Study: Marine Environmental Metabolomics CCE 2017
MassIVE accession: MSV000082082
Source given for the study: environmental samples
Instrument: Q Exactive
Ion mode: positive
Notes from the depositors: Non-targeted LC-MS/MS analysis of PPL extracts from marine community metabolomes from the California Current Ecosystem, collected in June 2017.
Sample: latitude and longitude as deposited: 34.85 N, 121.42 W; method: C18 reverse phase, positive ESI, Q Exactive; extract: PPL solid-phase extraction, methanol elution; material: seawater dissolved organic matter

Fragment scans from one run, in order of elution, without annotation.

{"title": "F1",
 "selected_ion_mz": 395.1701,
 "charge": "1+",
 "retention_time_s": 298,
 "ms2": [[243.1378, 0.433], [271.1326, 0.413], [285.1123, 0.409], [285.1482, 0.604], [303.1585, 0.413], [313.1430, 0.813], [331.1176, 0.404], [331.1541, 1.000], [341.1387, 0.388], [349.1663, 0.553], [359.1501, 0.869], [377.1227, 0.539], [377.1609, 0.979], [395.1713, 0.866]]}

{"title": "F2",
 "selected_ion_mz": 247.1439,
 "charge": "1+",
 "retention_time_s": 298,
 "ms2": [[148.1121, 0.032], [159.1166, 0.034], [174.0916, 0.135], [174.1277, 0.109], [176.1072, 0.039], [184.1122, 0.033], [200.0943, 0.037], [202.1227, 1.000], [212.1071, 0.090], [229.1361, 0.038], [230.1177, 0.298], [247.1444, 0.628]]}

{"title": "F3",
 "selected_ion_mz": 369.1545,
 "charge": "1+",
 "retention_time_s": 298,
 "ms2": [[199.1118, 0.342], [217.1223, 0.381], [231.1379, 0.336], [241.1225, 0.417], [243.1380, 0.334], [245.1170, 0.354], [259.1328, 0.729], [277.1436, 0.371], [287.1276, 0.894], [305.1381, 1.000], [315.1221, 0.438], [323.1493, 0.469], [333.1333, 0.825], [351.1446, 0.755]]}

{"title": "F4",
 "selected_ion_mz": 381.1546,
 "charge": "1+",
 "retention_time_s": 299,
 "ms2": [[229.1220, 0.590], [243.1380, 0.475], [253.1226, 0.370], [257.1172, 0.430], [271.1327, 0.700], [289.1435, 0.543], [299.1274, 0.851], [299.1640, 0.385], [317.1384, 0.992], [335.1498, 0.628], [345.1337, 0.760], [345.1708, 0.442], [363.1447, 1.000], [381.1546, 0.794]]}

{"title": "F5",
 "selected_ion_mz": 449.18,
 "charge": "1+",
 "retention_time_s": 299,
 "ms2": [[83.0494, 0.379], [173.0963, 0.375], [321.1485, 0.411], [325.1429, 0.473], [339.1611, 0.494], [351.2875, 0.824], [367.1544, 0.722], [385.1269, 0.371], [385.1679, 0.716], [403.1758, 0.378], [413.1595, 0.659], [431.1285, 0.427], [431.1732, 1.000], [447.3490, 0.942]]}

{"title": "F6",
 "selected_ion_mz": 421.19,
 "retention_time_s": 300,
 "ms2": [[209.1330, 0.363], [283.1331, 0.390], [311.1264, 0.416], [311.1638, 0.431], [329.1380, 0.460], [339.1600, 0.752], [357.1306, 0.682], [357.1707, 0.566], [375.1406, 0.520], [385.1220, 0.375], [385.1662, 0.497], [403.1394, 0.668], [403.1851, 0.735], [421.1897, 1.000]]}

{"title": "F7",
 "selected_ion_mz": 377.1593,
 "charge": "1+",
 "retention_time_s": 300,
 "ms2": [[229.1220, 0.157], [239.1073, 0.163], [239.1427, 0.157], [253.1233, 0.176], [267.1379, 0.213], [271.1332, 0.152], [285.1480, 0.268], [295.1328, 0.191], [313.1432, 0.462], [331.1173, 0.152], [331.1543, 0.349], [341.1388, 0.265], [359.1504, 0.535], [377.1600, 1.000]]}

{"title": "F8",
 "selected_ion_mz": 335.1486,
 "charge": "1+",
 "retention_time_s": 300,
 "ms2": [[157.1012, 0.223], [173.0963, 0.235], [201.1276, 0.215], [215.1066, 0.234], [225.1275, 0.231], [229.1225, 0.352], [243.1380, 0.430], [271.1330, 0.537], [289.1437, 0.525], [299.1277, 0.327], [317.0979, 0.222], [317.1393, 0.661], [317.1771, 0.261], [335.1499, 1.000]]}

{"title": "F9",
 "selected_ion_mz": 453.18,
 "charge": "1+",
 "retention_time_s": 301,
 "ms2": [[135.0807, 0.275], [147.0808, 0.278], [283.1328, 0.310], [297.1475, 0.320], [325.1429, 0.338], [343.1540, 0.448], [353.1382, 0.420], [371.1493, 0.567], [389.1608, 0.644], [399.1396, 0.452], [417.1495, 0.464], [435.1640, 0.475], [447.3470, 0.620], [453.1734, 1.000]]}

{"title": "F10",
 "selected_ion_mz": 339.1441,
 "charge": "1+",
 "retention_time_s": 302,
 "ms2": [[159.1170, 0.359], [187.1117, 0.469], [215.1066, 0.440], [229.1227, 0.663], [231.1378, 0.376], [247.1326, 0.522], [257.1173, 0.601], [275.1278, 0.915], [293.1375, 0.603], [303.1224, 0.711], [303.1588, 0.427], [321.1335, 1.000], [321.1702, 0.403], [339.1438, 0.796]]}

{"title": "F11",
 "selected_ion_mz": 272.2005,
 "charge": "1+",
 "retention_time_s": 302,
 "ms2": [[94.0652, 0.127], [121.1013, 0.245], [123.0805, 0.124], [135.1169, 0.337], [158.0965, 0.037], [160.1121, 0.042], [172.1122, 0.131], [179.1432, 0.086], [185.1197, 0.028], [188.1434, 0.049], [212.1434, 0.053], [214.1590, 0.044], [254.1905, 0.123], [272.2007, 1.000]]}

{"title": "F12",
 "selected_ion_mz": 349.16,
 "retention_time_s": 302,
 "ms2": [[157.1015, 0.479], [213.1274, 0.416], [229.1221, 0.484], [243.1378, 0.471], [257.1171, 0.499], [257.1534, 0.519], [267.1380, 0.430], [285.1125, 0.462], [285.1483, 0.931], [303.1230, 0.646], [303.1594, 0.831], [313.1435, 0.624], [331.1175, 0.632], [331.1556, 1.000]]}

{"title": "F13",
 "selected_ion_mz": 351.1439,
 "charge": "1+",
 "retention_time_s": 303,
 "ms2": [[199.1120, 0.285], [217.1226, 0.315], [241.1222, 0.408], [245.1171, 0.342], [259.1327, 0.442], [269.1173, 0.335], [287.1280, 0.728], [287.1640, 0.375], [305.1382, 0.585], [315.1221, 0.405], [315.1589, 0.305], [333.1338, 0.749], [333.1707, 0.373], [351.1436, 1.000]]}

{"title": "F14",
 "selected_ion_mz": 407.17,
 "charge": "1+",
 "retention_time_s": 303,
 "ms2": [[183.1169, 0.223], [241.1227, 0.222], [255.1385, 0.279], [297.1485, 0.369], [301.1429, 0.211], [315.1587, 0.244], [325.1437, 0.372], [343.1550, 0.481], [353.1382, 0.200], [361.1649, 0.252], [371.1493, 0.403], [389.1219, 0.211], [389.1620, 0.510], [407.1709, 1.000]]}

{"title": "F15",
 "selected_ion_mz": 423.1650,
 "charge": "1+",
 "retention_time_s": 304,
 "ms2": [[253.1229, 0.344], [285.1477, 0.317], [295.1325, 0.393], [299.1274, 0.351], [313.1430, 0.519], [323.1277, 0.307], [331.1542, 0.406], [341.1382, 0.624], [341.1765, 0.398], [359.1496, 0.827], [377.1611, 0.386], [387.1412, 0.551], [405.1522, 0.786], [423.1623, 1.000]]}

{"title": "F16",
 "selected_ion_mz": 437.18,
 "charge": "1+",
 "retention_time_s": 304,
 "ms2": [[253.1230, 0.421], [267.1377, 0.428], [271.1318, 0.448], [309.1474, 0.548], [313.1425, 0.498], [327.1594, 0.668], [337.1426, 0.601], [355.1540, 1.000], [373.1241, 0.541], [373.1676, 0.929], [383.1479, 0.506], [401.1608, 0.868], [419.1310, 0.477], [419.1752, 0.921]]}

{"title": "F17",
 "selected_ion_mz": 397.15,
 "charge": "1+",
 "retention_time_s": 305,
 "ms2": [[227.1071, 0.437], [287.1277, 0.660], [297.1486, 0.453], [315.1221, 0.627], [315.1584, 0.697], [333.1334, 1.000], [333.1702, 0.528], [343.1552, 0.504], [351.1439, 0.515], [361.1278, 0.653], [361.1654, 0.819], [379.1322, 0.681], [379.1770, 0.491], [397.1487, 0.563]]}

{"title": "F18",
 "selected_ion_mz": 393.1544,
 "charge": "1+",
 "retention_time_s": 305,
 "ms2": [[241.1221, 0.248], [255.1383, 0.248], [269.1174, 0.246], [283.1329, 0.315], [301.1431, 0.288], [311.1272, 0.251], [311.1636, 0.226], [329.1383, 0.539], [329.1758, 0.237], [347.1500, 0.351], [357.1336, 0.298], [357.1713, 0.229], [375.1445, 0.583], [393.1534, 1.000]]}

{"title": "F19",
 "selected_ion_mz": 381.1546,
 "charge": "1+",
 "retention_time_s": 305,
 "ms2": [[229.1225, 0.409], [243.1382, 0.426], [253.1227, 0.382], [257.1175, 0.402], [271.1328, 0.702], [275.1279, 0.391], [289.1436, 0.482], [299.1277, 0.717], [317.1384, 1.000], [335.1496, 0.609], [345.1337, 0.773], [345.1709, 0.397], [363.1446, 0.992], [381.1545, 0.772]]}

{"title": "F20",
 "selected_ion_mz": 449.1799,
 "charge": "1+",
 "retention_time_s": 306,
 "ms2": [[109.0650, 0.385], [145.1017, 0.447], [199.1121, 0.389], [215.1071, 0.436], [297.1484, 0.414], [321.1481, 0.394], [325.1440, 0.476], [339.1597, 0.739], [367.1547, 0.705], [385.1665, 0.920], [403.1821, 0.508], [413.1574, 0.595], [431.1732, 1.000], [447.3482, 0.850]]}

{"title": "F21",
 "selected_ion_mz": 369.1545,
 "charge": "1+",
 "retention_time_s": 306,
 "ms2": [[171.1171, 0.342], [203.1071, 0.348], [213.1267, 0.336], [217.1228, 0.425], [231.1374, 0.365], [241.1223, 0.361], [245.1171, 0.428], [259.1328, 0.696], [269.1172, 0.342], [287.1277, 0.757], [305.1380, 1.000], [315.1223, 0.391], [333.1336, 0.756], [351.1454, 0.726]]}

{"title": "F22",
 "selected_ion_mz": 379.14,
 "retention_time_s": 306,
 "ms2": [[199.1121, 0.291], [241.1224, 0.310], [269.1173, 0.312], [269.1533, 0.276], [287.1273, 0.359], [297.1485, 0.376], [315.1220, 0.412], [315.1588, 0.566], [333.1330, 0.478], [333.1708, 0.303], [343.1549, 0.481], [361.1283, 0.498], [361.1664, 0.547], [379.1374, 1.000]]}

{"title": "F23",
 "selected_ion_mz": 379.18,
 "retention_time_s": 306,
 "ms2": [[241.1223, 0.464], [255.1382, 0.424], [269.1537, 0.444], [287.1276, 0.455], [297.1484, 0.629], [315.1220, 0.742], [315.1591, 0.789], [333.1328, 0.527], [333.1702, 0.469], [343.1177, 0.414], [343.1552, 0.655], [361.1279, 0.570], [361.1665, 0.921], [379.1768, 1.000]]}

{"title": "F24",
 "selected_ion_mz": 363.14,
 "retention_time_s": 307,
 "ms2": [[211.1118, 0.227], [225.1279, 0.210], [229.1217, 0.241], [243.1382, 0.219], [253.1225, 0.224], [271.1330, 0.368], [281.1533, 0.289], [299.1278, 0.379], [299.1641, 0.368], [317.1387, 0.366], [327.1595, 0.295], [345.1337, 0.414], [345.1713, 0.385], [363.1439, 1.000]]}

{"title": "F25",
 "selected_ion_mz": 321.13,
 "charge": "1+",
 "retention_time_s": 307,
 "ms2": [[145.1013, 0.278], [157.1012, 0.281], [159.1171, 0.375], [187.1118, 0.311], [201.1274, 0.323], [215.1069, 0.353], [229.1227, 0.448], [257.1176, 0.524], [257.1539, 0.555], [275.1283, 0.512], [275.1644, 0.415], [303.1231, 0.593], [303.1599, 0.561], [321.1333, 1.000]]}

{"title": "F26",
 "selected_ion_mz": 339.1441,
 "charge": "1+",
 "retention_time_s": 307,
 "ms2": [[159.1169, 0.419], [173.0963, 0.405], [187.1120, 0.445], [201.1274, 0.425], [215.1070, 0.500], [229.1228, 0.625], [247.1323, 0.588], [257.1171, 0.606], [275.1276, 1.000], [293.1374, 0.655], [303.1222, 0.653], [303.1584, 0.387], [321.1335, 0.791], [339.1454, 0.776]]}

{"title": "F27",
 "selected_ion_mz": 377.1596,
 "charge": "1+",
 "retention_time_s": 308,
 "ms2": [[157.1012, 0.169], [225.1274, 0.161], [239.1432, 0.161], [243.1382, 0.157], [267.1382, 0.240], [271.1329, 0.174], [285.1487, 0.216], [295.1329, 0.208], [299.1285, 0.147], [313.1435, 0.463], [331.1544, 0.325], [341.1393, 0.300], [359.1505, 0.485], [377.1600, 1.000]]}

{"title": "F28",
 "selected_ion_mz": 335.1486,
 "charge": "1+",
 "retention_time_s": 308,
 "ms2": [[157.1015, 0.275], [187.1114, 0.280], [215.1068, 0.258], [225.1277, 0.252], [229.1227, 0.425], [243.1382, 0.434], [253.1222, 0.250], [271.1331, 0.554], [271.1690, 0.255], [289.1440, 0.597], [299.1282, 0.342], [317.1392, 0.706], [317.1775, 0.281], [335.1503, 1.000]]}

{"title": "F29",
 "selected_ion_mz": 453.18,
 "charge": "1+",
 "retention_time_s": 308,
 "ms2": [[109.0649, 0.424], [125.0597, 0.350], [135.0806, 0.400], [187.1122, 0.394], [325.1430, 0.533], [329.1384, 0.407], [343.1541, 0.863], [353.1385, 0.454], [371.1480, 0.710], [389.1596, 1.000], [399.1374, 0.429], [417.1493, 0.721], [435.1637, 0.749], [447.3484, 0.892]]}

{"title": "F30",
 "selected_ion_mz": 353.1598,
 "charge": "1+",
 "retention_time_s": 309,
 "ms2": [[215.1075, 0.364], [229.1223, 0.569], [243.1382, 0.630], [247.1328, 0.355], [261.1473, 0.309], [271.1329, 0.853], [275.1278, 0.381], [289.1071, 0.316], [289.1433, 0.936], [299.1274, 0.392], [307.1539, 0.473], [317.1382, 0.976], [335.1494, 1.000], [353.1610, 0.706]]}

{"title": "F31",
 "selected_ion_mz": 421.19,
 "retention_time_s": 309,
 "ms2": [[241.1225, 0.197], [255.1391, 0.203], [293.1531, 0.199], [297.1484, 0.229], [311.1271, 0.262], [311.1632, 0.213], [339.1599, 0.334], [357.1330, 0.314], [357.1707, 0.394], [375.1408, 0.235], [385.1667, 0.339], [403.1390, 0.389], [403.1847, 0.421], [421.1901, 1.000]]}

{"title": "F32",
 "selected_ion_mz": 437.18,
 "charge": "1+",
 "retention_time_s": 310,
 "ms2": [[161.0961, 0.380], [267.1378, 0.405], [309.1480, 0.484], [313.1431, 0.594], [327.1596, 0.645], [337.1430, 0.416], [355.1546, 0.802], [373.1211, 0.375], [373.1672, 1.000], [383.1473, 0.426], [391.1837, 0.385], [401.1603, 0.753], [419.1288, 0.363], [419.1756, 0.809]]}

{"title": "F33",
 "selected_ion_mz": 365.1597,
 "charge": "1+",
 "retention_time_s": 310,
 "ms2": [[157.1015, 0.338], [171.1170, 0.409], [213.1270, 0.402], [227.1437, 0.329], [241.1223, 0.457], [255.1380, 0.526], [259.1321, 0.382], [273.1483, 0.507], [283.1327, 0.611], [301.1433, 0.936], [319.1543, 0.607], [329.1384, 0.551], [347.1505, 0.924], [365.1600, 1.000]]}

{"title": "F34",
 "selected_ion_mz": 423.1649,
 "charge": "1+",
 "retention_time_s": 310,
 "ms2": [[89.0598, 0.247], [171.1170, 0.260], [295.1327, 0.277], [299.1272, 0.277], [313.1432, 0.433], [331.1550, 0.251], [341.1386, 0.464], [341.1752, 0.286], [359.1492, 0.657], [369.1728, 0.263], [377.1610, 0.288], [387.1392, 0.456], [405.1508, 0.553], [423.1616, 1.000]]}

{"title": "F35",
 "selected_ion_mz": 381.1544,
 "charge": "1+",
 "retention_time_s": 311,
 "ms2": [[105.0697, 0.386], [119.0856, 0.407], [229.1222, 0.439], [257.1175, 0.381], [271.1331, 0.694], [289.1434, 0.531], [299.1274, 0.614], [299.1635, 0.356], [317.1383, 1.000], [335.1481, 0.541], [345.1337, 0.615], [345.1704, 0.424], [363.1444, 0.789], [381.1511, 0.761]]}

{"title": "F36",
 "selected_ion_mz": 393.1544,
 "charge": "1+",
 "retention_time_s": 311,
 "ms2": [[255.1378, 0.287], [283.1329, 0.368], [287.1284, 0.204], [301.1431, 0.350], [311.1274, 0.345], [311.1636, 0.200], [329.1384, 0.601], [329.1750, 0.217], [347.1496, 0.489], [357.1334, 0.372], [357.1709, 0.229], [375.1441, 0.641], [375.1830, 0.286], [393.1537, 1.000]]}

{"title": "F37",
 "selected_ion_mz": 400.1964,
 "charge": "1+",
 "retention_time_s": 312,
 "ms2": [[179.1669, 0.671], [204.1751, 0.285], [273.1483, 0.333], [301.1430, 0.442], [319.1174, 0.332], [319.1538, 0.617], [337.1273, 0.281], [337.1649, 0.405], [347.1489, 0.768], [365.1219, 0.433], [365.1598, 0.703], [382.1862, 0.349], [383.1738, 0.333], [400.1971, 1.000]]}

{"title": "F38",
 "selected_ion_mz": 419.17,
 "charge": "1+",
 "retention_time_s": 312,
 "ms2": [[109.0647, 0.110], [145.1013, 0.105], [209.1330, 0.110], [267.1377, 0.118], [281.1532, 0.124], [309.1474, 0.144], [327.1590, 0.135], [337.1430, 0.121], [355.1547, 0.242], [373.1656, 0.206], [383.1469, 0.130], [401.1212, 0.104], [401.1606, 0.286], [419.1702, 1.000]]}

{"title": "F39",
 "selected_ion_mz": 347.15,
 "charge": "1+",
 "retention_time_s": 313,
 "ms2": [[157.1015, 0.176], [159.1170, 0.182], [199.1119, 0.160], [213.1272, 0.159], [227.1430, 0.164], [237.1284, 0.176], [241.1219, 0.226], [255.1378, 0.260], [283.1331, 0.330], [283.1691, 0.167], [301.1434, 0.381], [329.1387, 0.366], [329.1756, 0.238], [347.1497, 1.000]]}

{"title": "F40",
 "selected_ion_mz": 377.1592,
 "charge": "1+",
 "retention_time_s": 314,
 "ms2": [[183.1172, 0.151], [225.1274, 0.142], [239.1434, 0.132], [243.1382, 0.138], [253.1220, 0.162], [267.1377, 0.224], [271.1331, 0.180], [285.1482, 0.255], [295.1327, 0.233], [313.1434, 0.436], [331.1540, 0.397], [341.1386, 0.283], [359.1503, 0.550], [377.1597, 1.000]]}

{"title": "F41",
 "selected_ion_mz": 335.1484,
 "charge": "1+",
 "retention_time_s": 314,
 "ms2": [[171.1168, 0.289], [173.0966, 0.246], [187.1119, 0.262], [197.1325, 0.245], [211.1118, 0.249], [229.1221, 0.382], [243.1376, 0.437], [271.1329, 0.630], [289.1436, 0.621], [299.1276, 0.332], [299.1636, 0.247], [317.1387, 0.768], [317.1756, 0.339], [335.1496, 1.000]]}

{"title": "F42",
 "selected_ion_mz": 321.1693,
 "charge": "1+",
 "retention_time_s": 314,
 "ms2": [[159.1169, 0.475], [171.1166, 0.504], [187.1118, 0.521], [201.1271, 0.473], [215.1068, 0.456], [229.1225, 0.677], [257.1174, 0.718], [257.1537, 0.943], [275.1282, 0.669], [275.1642, 0.653], [285.1482, 0.491], [303.1236, 0.665], [303.1595, 1.000], [321.1717, 0.991]]}

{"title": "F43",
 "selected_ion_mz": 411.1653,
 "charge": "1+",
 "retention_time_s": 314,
 "ms2": [[241.1224, 0.503], [255.1385, 0.479], [259.1320, 0.454], [283.1327, 0.616], [301.1429, 0.688], [329.1379, 0.925], [329.1750, 0.432], [333.1332, 0.419], [347.1494, 1.000], [357.1331, 0.490], [365.1617, 0.525], [375.1425, 0.878], [393.1537, 0.917], [411.1627, 0.748]]}

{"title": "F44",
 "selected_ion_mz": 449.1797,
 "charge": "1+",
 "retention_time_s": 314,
 "ms2": [[107.0855, 0.372], [135.0805, 0.361], [223.1120, 0.375], [279.1381, 0.423], [293.1538, 0.408], [321.1482, 0.388], [325.1437, 0.450], [339.1600, 0.652], [367.1544, 0.744], [385.1655, 0.927], [395.1495, 0.368], [413.1581, 0.669], [431.1740, 1.000], [447.3474, 0.692]]}

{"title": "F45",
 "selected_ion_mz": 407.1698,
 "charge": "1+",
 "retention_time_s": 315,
 "ms2": [[229.1221, 0.203], [237.1285, 0.205], [241.1228, 0.200], [255.1380, 0.218], [269.1527, 0.199], [279.1380, 0.207], [297.1480, 0.383], [315.1587, 0.268], [325.1436, 0.396], [343.1544, 0.600], [361.1649, 0.390], [371.1483, 0.407], [389.1596, 0.672], [407.1691, 1.000]]}

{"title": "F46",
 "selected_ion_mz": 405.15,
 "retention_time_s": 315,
 "ms2": [[253.1221, 0.131], [267.1380, 0.146], [295.1325, 0.148], [313.1439, 0.159], [323.1646, 0.140], [341.1384, 0.223], [341.1757, 0.203], [359.1478, 0.156], [359.1859, 0.129], [369.1316, 0.121], [369.1711, 0.195], [387.1375, 0.280], [387.1817, 0.192], [405.1526, 1.000]]}

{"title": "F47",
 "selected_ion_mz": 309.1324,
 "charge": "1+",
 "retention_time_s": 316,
 "ms2": [[159.1171, 0.518], [171.1168, 0.406], [175.1118, 0.459], [199.1116, 0.426], [203.1067, 0.556], [217.1225, 0.695], [245.1171, 0.913], [245.1535, 0.526], [263.1276, 0.752], [273.1123, 0.538], [273.1484, 0.422], [291.1226, 0.920], [291.1596, 0.434], [309.1329, 1.000]]}

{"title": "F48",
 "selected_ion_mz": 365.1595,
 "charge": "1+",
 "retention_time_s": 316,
 "ms2": [[157.1010, 0.276], [199.1119, 0.268], [213.1269, 0.324], [241.1224, 0.360], [255.1379, 0.519], [257.1538, 0.267], [259.1323, 0.303], [273.1483, 0.410], [283.1327, 0.530], [301.1432, 0.993], [319.1544, 0.605], [329.1384, 0.663], [347.1496, 0.874], [365.1596, 1.000]]}

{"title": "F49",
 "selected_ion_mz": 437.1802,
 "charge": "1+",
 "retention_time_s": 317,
 "ms2": [[119.0857, 0.406], [145.1012, 0.387], [267.1381, 0.425], [281.1525, 0.370], [309.1484, 0.462], [313.1430, 0.476], [327.1594, 0.470], [337.1433, 0.384], [355.1548, 0.847], [373.1654, 0.941], [383.1477, 0.462], [391.1795, 0.398], [401.1609, 0.792], [419.1727, 1.000]]}

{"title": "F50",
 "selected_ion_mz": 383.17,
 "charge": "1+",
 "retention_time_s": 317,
 "ms2": [[171.1172, 0.340], [173.0960, 0.363], [231.1383, 0.398], [255.1384, 0.437], [259.1327, 0.413], [273.1481, 0.591], [283.1321, 0.412], [301.1429, 1.000], [305.1381, 0.377], [319.1541, 0.843], [329.1384, 0.517], [337.1266, 0.342], [347.1495, 0.803], [365.1598, 0.796]]}

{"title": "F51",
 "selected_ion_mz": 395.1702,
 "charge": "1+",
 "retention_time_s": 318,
 "ms2": [[229.1226, 0.385], [243.1381, 0.389], [271.1327, 0.508], [285.1480, 0.623], [289.1432, 0.364], [303.1585, 0.442], [313.1432, 0.870], [317.1382, 0.353], [331.1544, 1.000], [341.1383, 0.381], [349.1664, 0.421], [359.1495, 0.915], [377.1601, 0.896], [395.1699, 0.943]]}

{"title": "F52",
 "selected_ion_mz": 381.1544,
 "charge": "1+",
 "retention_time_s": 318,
 "ms2": [[105.0699, 0.502], [119.0856, 0.541], [229.1224, 0.492], [243.1381, 0.502], [257.1171, 0.446], [271.1326, 0.564], [299.1273, 0.711], [299.1635, 0.469], [317.1381, 1.000], [317.1748, 0.438], [335.1479, 0.562], [345.1334, 0.582], [345.1703, 0.445], [363.1438, 0.786]]}

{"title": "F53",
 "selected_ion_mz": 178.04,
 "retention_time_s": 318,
 "ms2": [[88.0216, 1.000], [119.0492, 0.038]]}

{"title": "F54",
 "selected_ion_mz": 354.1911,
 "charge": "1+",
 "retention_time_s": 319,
 "ms2": [[173.0963, 0.145], [175.1118, 0.132], [255.1378, 0.176], [259.1322, 0.138], [273.1486, 0.219], [275.1638, 0.188], [283.1313, 0.120], [290.1447, 0.210], [301.1432, 0.305], [319.1178, 0.114], [319.1542, 0.426], [336.1480, 0.220], [337.1277, 0.144], [337.1643, 1.000]]}

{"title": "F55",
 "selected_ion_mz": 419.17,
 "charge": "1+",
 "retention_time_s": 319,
 "ms2": [[107.0856, 0.104], [267.1382, 0.132], [281.1535, 0.121], [309.1480, 0.109], [313.1436, 0.129], [327.1593, 0.149], [337.1433, 0.161], [355.1546, 0.245], [355.1916, 0.107], [373.1665, 0.173], [383.1471, 0.169], [401.1204, 0.113], [401.1590, 0.251], [419.1696, 1.000]]}

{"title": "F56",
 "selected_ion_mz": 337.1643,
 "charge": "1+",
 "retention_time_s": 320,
 "ms2": [[171.1167, 0.397], [213.1274, 0.404], [231.1376, 0.430], [245.1171, 0.411], [245.1536, 0.514], [255.1383, 0.496], [273.1122, 0.553], [273.1484, 0.904], [291.1226, 0.396], [291.1588, 0.490], [301.1433, 0.859], [319.1178, 0.510], [319.1545, 0.974], [337.1647, 1.000]]}

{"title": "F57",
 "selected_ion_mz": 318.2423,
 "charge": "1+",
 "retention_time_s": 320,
 "ms2": [[95.0856, 0.031], [107.0858, 0.020], [159.1164, 0.025], [161.1325, 0.025], [173.1326, 0.050], [201.1636, 0.021], [221.1532, 0.038], [229.1954, 0.069], [272.1302, 0.028], [283.1178, 0.028], [289.2155, 0.125], [300.1239, 0.037], [300.1591, 0.036], [318.2425, 1.000]]}

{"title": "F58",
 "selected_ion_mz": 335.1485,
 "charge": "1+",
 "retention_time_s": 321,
 "ms2": [[187.1118, 0.230], [201.1272, 0.219], [225.1278, 0.266], [229.1224, 0.310], [243.1377, 0.435], [257.1169, 0.221], [271.1329, 0.572], [271.1689, 0.244], [289.1436, 0.564], [299.1276, 0.303], [299.1638, 0.255], [317.1386, 0.733], [317.1756, 0.316], [335.1487, 1.000]]}

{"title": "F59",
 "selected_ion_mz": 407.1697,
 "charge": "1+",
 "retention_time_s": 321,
 "ms2": [[157.1014, 0.200], [241.1229, 0.233], [255.1383, 0.212], [269.1514, 0.219], [283.1326, 0.220], [297.1483, 0.312], [301.1435, 0.206], [315.1583, 0.293], [325.1436, 0.372], [343.1548, 0.626], [361.1665, 0.336], [371.1477, 0.358], [389.1601, 0.721], [407.1698, 1.000]]}

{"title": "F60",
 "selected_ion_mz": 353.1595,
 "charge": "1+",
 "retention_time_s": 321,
 "ms2": [[159.1170, 0.296], [187.1121, 0.293], [201.1279, 0.352], [215.1071, 0.346], [229.1223, 0.426], [243.1378, 0.653], [247.1324, 0.390], [261.1481, 0.412], [271.1328, 0.681], [289.1432, 1.000], [307.1537, 0.467], [317.1384, 0.815], [335.1494, 0.972], [353.1599, 0.691]]}
